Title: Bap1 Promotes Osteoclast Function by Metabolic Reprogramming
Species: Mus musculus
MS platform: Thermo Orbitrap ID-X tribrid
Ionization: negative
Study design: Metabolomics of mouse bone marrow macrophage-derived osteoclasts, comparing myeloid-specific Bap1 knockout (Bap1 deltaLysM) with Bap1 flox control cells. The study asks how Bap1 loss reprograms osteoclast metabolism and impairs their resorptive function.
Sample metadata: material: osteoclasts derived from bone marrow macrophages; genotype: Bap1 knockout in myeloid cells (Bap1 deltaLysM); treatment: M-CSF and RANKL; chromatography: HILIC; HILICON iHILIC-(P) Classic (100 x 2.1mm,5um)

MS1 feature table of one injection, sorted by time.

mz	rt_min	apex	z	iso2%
291.145	1.27	4.1e3	-	-
186.114	1.29	3.4e4	-	-
69.009	1.29	2.7e4	-	-
95.025	1.29	2.7e4	-	-
437.268	1.29	2.2e4	-	-
125.036	1.29	1.7e4	-	-
146.025	1.29	1.5e4	-	-
144.045	1.29	1.1e4	-	-
161.046	1.29	8.7e3	-	-
424.247	1.29	8.6e3	-	-
158.046	1.29	8.2e3	-	-
258.146	1.29	8.0e3	-	-
139.051	1.29	7.4e3	-	-
481.749	1.29	6.7e3	-	-
273.135	1.29	5.7e3	-	-
231.088	1.29	5.5e3	-	-
245.093	1.29	4.2e3	-	-
151.043	1.29	3.0e3	-	-
149.047	1.29	2.9e3	-	-
87.009	1.32	3.7e4	-	-
128.035	1.32	3.6e4	-	-
97.041	1.32	2.3e4	-	-
100.023	1.32	2.2e4	-	-
792.543	1.32	1.9e4	1	-
400.220	1.32	1.8e4	-	-
565.361	1.32	1.8e4	1	-
226.552	1.32	1.7e4	-	-
237.134	1.32	1.6e4	-	-
137.036	1.32	1.6e4	-	-
136.052	1.32	1.6e4	-	-
219.078	1.32	9.7e3	-	-
248.973	1.32	9.6e3	-	-
261.055	1.32	9.1e3	-	-
227.140	1.32	8.3e3	-	-
238.109	1.32	7.7e3	-	-
288.157	1.32	7.4e3	-	-
127.051	1.32	7.4e3	-	-
112.040	1.32	7.2e3	-	-
201.124	1.32	7.2e3	-	-
239.140	1.32	6.7e3	-	-
150.002	1.32	6.7e3	-	-
454.112	1.32	6.5e3	-	-
134.895	1.32	5.8e3	-	-
137.024	1.32	5.5e3	-	-
119.035	1.32	4.9e3	-	-
133.052	1.32	4.5e3	-	-
77.970	1.32	3.6e3	-	-
151.051	1.32	3.4e3	-	-
98.025	1.35	3.4e4	-	-
162.023	1.35	3.3e4	-	-
570.342	1.35	3.0e4	1	-
138.056	1.35	2.8e4	-	-
537.332	1.35	2.7e4	-	-
193.108	1.35	2.5e4	-	-
318.113	1.35	2.5e4	-	-
540.332	1.35	2.5e4	-	-
568.363	1.35	2.3e4	1	-
842.559	1.35	2.2e4	-	-
190.029	1.35	2.1e4	-	-
435.252	1.35	2.1e4	-	-
75.009	1.35	2.0e4	-	-
86.025	1.35	1.5e4	-	-
95.952	1.35	1.2e4	-	-
187.109	1.35	8.2e3	-	-
74.991	1.35	7.2e3	-	-
516.273	1.35	6.0e3	-	-
177.077	1.35	5.3e3	-	-
105.056	1.35	4.3e3	-	-
129.030	1.35	3.9e3	-	-
136.077	1.35	3.7e3	-	-
156.999	1.35	3.3e3	-	-
138.003	1.38	2.5e4	-	-
542.311	1.38	2.2e4	-	-
163.023	1.38	2.0e4	-	-
542.348	1.38	1.9e4	-	-
164.018	1.38	1.8e4	-	-
360.312	1.38	1.3e4	-	-
163.024	1.38	1.3e4	-	-
580.328	1.38	1.1e4	-	-
111.056	1.38	6.2e3	-	-
67.030	1.38	5.7e3	-	-
133.051	1.38	5.2e3	-	-
103.004	1.38	4.0e3	-	-
108.045	1.38	3.8e3	-	-
113.989	1.38	2.9e3	-	-
528.295	1.41	3.3e4	1	-
163.022	1.41	2.2e4	-	-
201.088	1.41	2.1e4	-	-
101.024	1.41	1.7e4	-	-
82.954	1.41	1.7e4	-	-
204.067	1.41	1.5e4	-	-
174.023	1.41	1.5e4	-	-
267.075	1.41	7.5e3	-	-
84.951	1.41	7.2e3	-	-
93.019	1.41	4.8e3	-	-
207.044	1.41	4.8e3	-	-
866.548	1.41	4.6e3	-	-
750.537	1.41	2.8e3	-	-
191.013	1.44	2.4e4	-	-
114.056	1.44	9.8e3	-	-
111.009	1.44	9.7e3	-	-
316.286	1.44	9.1e3	-	-
355.199	1.44	8.3e3	-	-
240.135	1.44	7.9e3	-	-
156.067	1.44	5.6e3	-	-
870.590	1.44	5.4e3	-	-
254.249	1.44	4.8e3	-	-
329.183	1.44	4.4e3	-	-
213.150	1.44	3.8e3	-	-
749.535	1.44	3.6e3	-	-
97.030	1.44	3.6e3	-	-
153.030	1.44	3.5e3	-	-
101.036	1.44	2.6e3	-	-
122.976	1.46	3.6e4	-	-
179.035	1.46	3.1e4	-	-
120.012	1.46	3.0e4	-	-
304.097	1.46	2.9e4	-	-
125.001	1.46	2.7e4	-	-
272.260	1.46	2.3e4	-	-
241.073	1.46	2.0e4	-	-
100.040	1.46	1.7e4	-	-
124.007	1.46	1.6e4	-	-
142.051	1.46	1.6e4	-	-
155.046	1.46	1.4e4	-	-
113.036	1.46	1.2e4	-	-
172.098	1.46	9.8e3	-	-
274.141	1.46	9.2e3	-	-
144.030	1.46	8.0e3	-	-
187.061	1.46	7.2e3	-	-
306.076	1.46	7.2e3	-	-
173.045	1.46	7.1e3	-	-
225.088	1.46	5.2e3	-	-
548.264	1.46	4.7e3	-	-
84.009	1.46	4.0e3	-	-
143.046	1.46	3.8e3	-	-
174.956	1.46	2.4e3	-	-
148.007	1.49	3.3e4	-	-
176.013	1.49	2.2e4	-	-
190.018	1.49	1.8e4	-	-
167.017	1.49	1.1e4	-	-
244.130	1.49	1.1e4	-	-
215.129	1.49	9.7e3	-	-
132.015	1.49	9.3e3	-	-
82.041	1.49	8.6e3	-	-
722.516	1.49	7.5e3	1	-
194.046	1.49	7.1e3	-	-
152.534	1.49	6.9e3	-	-
149.002	1.49	5.3e3	-	-
322.077	1.49	5.2e3	-	-
184.062	1.49	4.4e3	-	-
96.960	1.49	3.9e3	-	-
126.056	1.49	3.2e3	-	-
386.203	1.49	2.9e3	-	-
78.959	1.49	2.6e3	-	-
232.925	1.49	2.6e3	-	-
885.544	1.49	2.4e3	-	-
99.009	1.49	2.1e3	-	-
229.135	1.52	3.3e4	-	-
158.987	1.52	3.2e4	-	-
281.099	1.52	2.0e4	-	-
133.087	1.55	4.2e3	-	-
480.312	1.55	3.5e3	-	-
749.525	1.55	2.8e3	-	-
96.977	1.58	1.6e4	-	-
146.966	1.58	4.0e3	-	-
215.838	1.58	3.9e3	-	-
107.036	1.58	3.3e3	-	-
296.082	1.58	2.9e3	-	-
478.296	1.58	2.5e3	-	-
127.076	1.58	1.4e3	-	-
166.051	1.61	2.3e4	1	-
121.041	1.61	2.1e4	-	-
89.027	1.61	6.0e3	-	-
89.031	1.61	2.4e3	-	-
89.017	1.61	1.9e3	-	-
89.044	1.61	1.8e3	-	-
356.103	1.61	1.6e3	-	-
167.071	1.61	1.2e3	-	-
160.061	1.64	2.8e4	-	-
339.927	1.64	2.1e3	-	-
89.026	1.67	3.5e4	1	-
89.027	1.67	2.3e4	1	-
89.028	1.67	5.6e3	-	-
336.327	1.67	2.1e3	-	-
270.101	1.67	2.1e3	-	-
186.045	1.70	1.8e4	1	28
196.028	1.70	8.1e3	-	-
89.028	1.70	6.7e3	-	-
281.099	1.70	6.0e3	-	-
235.954	1.70	4.1e3	-	-
138.987	1.70	2.0e3	-	-
339.087	1.70	1.5e3	-	-
92.034	1.73	4.1e3	-	-
163.040	1.73	1.3e3	-	-
136.991	1.73	1.3e3	-	-
112.051	1.76	3.2e4	-	-
181.050	1.76	1.4e4	-	-
194.906	1.76	1.1e4	-	-
255.230	1.76	6.1e3	-	-
258.921	1.76	5.4e3	-	-
